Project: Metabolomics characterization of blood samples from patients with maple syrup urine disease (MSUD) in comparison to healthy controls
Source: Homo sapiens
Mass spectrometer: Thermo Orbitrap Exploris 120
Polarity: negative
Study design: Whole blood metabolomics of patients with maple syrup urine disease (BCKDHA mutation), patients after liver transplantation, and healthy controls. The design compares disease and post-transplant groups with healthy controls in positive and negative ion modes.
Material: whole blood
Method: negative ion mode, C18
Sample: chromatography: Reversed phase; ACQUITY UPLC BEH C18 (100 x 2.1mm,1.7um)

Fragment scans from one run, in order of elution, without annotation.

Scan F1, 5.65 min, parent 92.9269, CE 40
92.9270 100

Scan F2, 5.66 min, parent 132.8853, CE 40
72.9474 1
92.0246 3
99.9246 2
107.0358 2
132.8860 100

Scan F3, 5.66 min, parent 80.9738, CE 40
62.0889 100

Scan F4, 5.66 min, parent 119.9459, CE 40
61.9873 100
76.9631 7
92.9588 64
119.9480 6

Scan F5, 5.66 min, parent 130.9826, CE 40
61.0423 23
102.9877 100
115.9198 58

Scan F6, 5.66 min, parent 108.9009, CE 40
108.9003 100

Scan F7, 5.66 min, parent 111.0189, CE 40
102.2375 15
111.0191 100

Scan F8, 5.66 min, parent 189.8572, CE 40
59.0130 6
59.8883 3
61.9875 23
102.9479 6
127.8696 7
143.8646 100
145.8622 15
148.0902 3
154.9140 5
161.8749 9
164.9727 3
189.8603 12

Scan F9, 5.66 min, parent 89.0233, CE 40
71.0128 3
87.0076 2
89.0233 100

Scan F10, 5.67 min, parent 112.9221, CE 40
80.0550 7
97.9289 6
102.9884 14
112.9221 100

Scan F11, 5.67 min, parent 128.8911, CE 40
61.9876 1
102.9877 2
128.8912 100

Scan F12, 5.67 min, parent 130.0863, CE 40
61.9871 8
66.9755 7
86.9932 9
95.0229 7
102.9879 48
130.0866 100

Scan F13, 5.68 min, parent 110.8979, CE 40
68.9945 96
102.9159 79
110.8973 100

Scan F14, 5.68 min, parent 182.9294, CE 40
61.9872 100
182.9293 53

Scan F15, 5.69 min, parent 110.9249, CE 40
66.0556 4
80.0619 6
110.9249 100

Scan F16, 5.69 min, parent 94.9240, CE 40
62.0456 5
78.9579 49
79.9563 6
94.9238 100

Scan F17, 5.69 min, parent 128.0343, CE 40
61.9866 17
70.7990 12
76.2390 13
78.5063 13
128.0342 100

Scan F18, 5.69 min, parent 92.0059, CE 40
63.3504 100
70.4538 87
86.1468 88

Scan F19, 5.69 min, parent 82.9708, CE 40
55.0538 97
72.0330 93
74.9094 98
77.9161 100

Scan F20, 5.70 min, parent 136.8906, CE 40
61.9871 6
94.9300 28
110.9249 100
136.8911 24

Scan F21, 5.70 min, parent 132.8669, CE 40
80.0684 3
92.0240 6
99.9249 8
107.0346 4
115.9196 5
132.8660 100

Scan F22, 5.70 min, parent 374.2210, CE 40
119.9732 24
155.9103 25
303.0828 33
374.2224 100

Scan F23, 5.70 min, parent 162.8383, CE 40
127.8693 1
147.0444 1
162.8383 100

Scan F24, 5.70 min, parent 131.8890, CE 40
80.1231 5
115.9189 14
131.8889 100

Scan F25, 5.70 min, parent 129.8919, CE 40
61.9873 6
102.9877 28
129.8915 100

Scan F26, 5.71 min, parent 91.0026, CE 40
90.2650 100

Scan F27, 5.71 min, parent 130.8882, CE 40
86.9920 1
102.9875 2
115.9188 1
128.9212 1
130.8882 100

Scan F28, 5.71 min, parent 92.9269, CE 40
79.9559 4
92.9269 100

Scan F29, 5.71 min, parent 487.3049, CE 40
62.9206 9
94.1329 10
139.8559 11
256.8864 12
487.3055 100

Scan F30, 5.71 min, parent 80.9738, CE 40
60.9104 100
68.9296 93

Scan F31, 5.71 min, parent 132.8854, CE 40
92.0244 2
99.9248 3
115.9185 2
120.8507 1
132.8858 100

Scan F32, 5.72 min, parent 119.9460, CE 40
50.2077 4
56.6190 4
61.9872 100
76.9635 8
92.9589 56

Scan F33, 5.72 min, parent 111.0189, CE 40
80.0779 19
105.9192 20
111.0185 100

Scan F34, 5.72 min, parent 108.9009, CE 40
108.9018 100

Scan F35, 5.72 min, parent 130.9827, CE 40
80.1065 21
102.9875 100
115.9202 25

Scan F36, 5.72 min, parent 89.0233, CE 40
71.0128 3
80.1061 1
87.0076 2
89.0233 100

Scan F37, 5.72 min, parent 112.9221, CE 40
68.9950 11
96.0680 5
102.9876 10
112.9220 100

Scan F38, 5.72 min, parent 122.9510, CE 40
61.9870 26
68.4443 18
72.4788 19
94.9559 100
110.7708 18
117.7098 18

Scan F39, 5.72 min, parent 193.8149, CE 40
61.9872 11
158.8460 10
160.8413 100
164.9626 3
193.8143 4

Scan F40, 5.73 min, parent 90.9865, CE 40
50.7700 91
52.3499 97
52.6367 87
54.6820 94
56.2719 89
57.3215 88
61.4927 100
61.6822 87
62.1217 97
64.7267 89
65.5118 88
67.8667 92
69.2241 88
74.9728 81
78.1709 87
78.9726 81
83.5608 87
85.7827 95

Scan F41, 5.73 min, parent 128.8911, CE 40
61.9869 1
88.0388 1
102.9880 1
128.8912 100

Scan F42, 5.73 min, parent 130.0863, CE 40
61.9878 12
102.9877 57
130.0869 100

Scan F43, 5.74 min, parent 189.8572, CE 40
61.9871 21
80.0898 3
102.9469 8
127.8698 6
143.8644 100
144.8648 7
145.8613 12
161.8745 8
189.8575 11

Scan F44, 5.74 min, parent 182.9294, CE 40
61.9873 100
182.9294 53

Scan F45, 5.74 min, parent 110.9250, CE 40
56.7435 5
85.6062 5
110.9250 100

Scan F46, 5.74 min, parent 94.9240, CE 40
78.9579 66
79.9558 6
94.9237 100

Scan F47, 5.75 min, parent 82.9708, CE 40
55.0194 87
67.9503 100
72.9942 91

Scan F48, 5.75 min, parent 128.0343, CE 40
61.9874 19
81.8088 15
109.2195 13
128.0341 100

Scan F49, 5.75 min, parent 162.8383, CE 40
162.8384 100
162.8890 2

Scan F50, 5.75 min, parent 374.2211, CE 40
114.9197 17
138.9189 17
217.1124 24
374.2217 100

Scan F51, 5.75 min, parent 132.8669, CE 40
74.9314 3
92.0242 5
99.9247 3
107.0341 4
115.9194 7
132.8660 100

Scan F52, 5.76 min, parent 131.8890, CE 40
115.9192 14
131.8889 100

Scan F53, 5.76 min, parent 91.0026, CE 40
64.4069 100

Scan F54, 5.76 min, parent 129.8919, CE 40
61.9872 9
102.9875 27
103.9896 5
129.8918 100

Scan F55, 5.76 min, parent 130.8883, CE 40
72.9698 1
102.9878 3
115.9194 1
130.8882 100

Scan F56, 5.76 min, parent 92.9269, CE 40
64.6346 4
75.9007 3
81.1052 3
85.1260 3
86.1896 4
92.9269 100

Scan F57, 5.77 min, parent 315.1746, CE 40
128.8910 17
132.8856 30
242.7579 20
258.1821 17
315.1741 100

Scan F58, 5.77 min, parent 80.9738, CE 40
50.6217 100

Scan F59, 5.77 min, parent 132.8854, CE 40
92.0240 3
99.9240 2
107.0335 2
115.9192 3
132.8856 100

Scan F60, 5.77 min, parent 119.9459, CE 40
53.8021 4
61.9872 100
65.1113 4
76.9638 7
92.9588 43

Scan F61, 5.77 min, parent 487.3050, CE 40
63.3340 10
487.3040 100

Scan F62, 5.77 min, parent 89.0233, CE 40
71.0124 3
87.0077 2
89.0233 100

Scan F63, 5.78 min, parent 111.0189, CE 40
68.9951 19
111.0186 100

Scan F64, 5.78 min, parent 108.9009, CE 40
53.4615 67
67.1216 70
108.8997 100

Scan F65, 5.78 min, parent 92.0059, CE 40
66.0694 100
88.1079 98

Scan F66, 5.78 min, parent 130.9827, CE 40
85.0651 27
102.9873 100

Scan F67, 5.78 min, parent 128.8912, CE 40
56.0098 1
61.9876 1
88.0399 1
102.9876 2
128.8913 100

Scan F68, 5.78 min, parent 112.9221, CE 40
64.9727 5
68.9945 7
102.9874 7
112.9221 100

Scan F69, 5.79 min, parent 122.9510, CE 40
50.8104 18
60.1739 17
62.7004 21
65.5636 18
90.4956 19
94.9564 100

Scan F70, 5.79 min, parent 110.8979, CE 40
68.9947 80
110.8979 100

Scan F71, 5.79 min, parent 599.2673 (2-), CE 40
96.0080 100
113.0349 26
114.0188 62
131.0457 21
149.0344 16
155.0454 93
179.1194 16
211.0366 25
214.1580 22
252.0647 15
445.7186 19
475.2410 18
494.2315 26
572.2554 17
581.2560 61
581.7532 39
590.2601 15
662.3886 21

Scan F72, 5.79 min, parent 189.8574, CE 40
61.9873 19
102.9474 6
143.8643 100
144.8651 3
145.8620 12
161.8752 12
189.8565 12

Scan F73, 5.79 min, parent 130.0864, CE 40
61.9870 10
80.1153 8
102.9883 47
130.0860 100

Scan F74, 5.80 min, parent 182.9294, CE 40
61.9873 100
182.9294 54
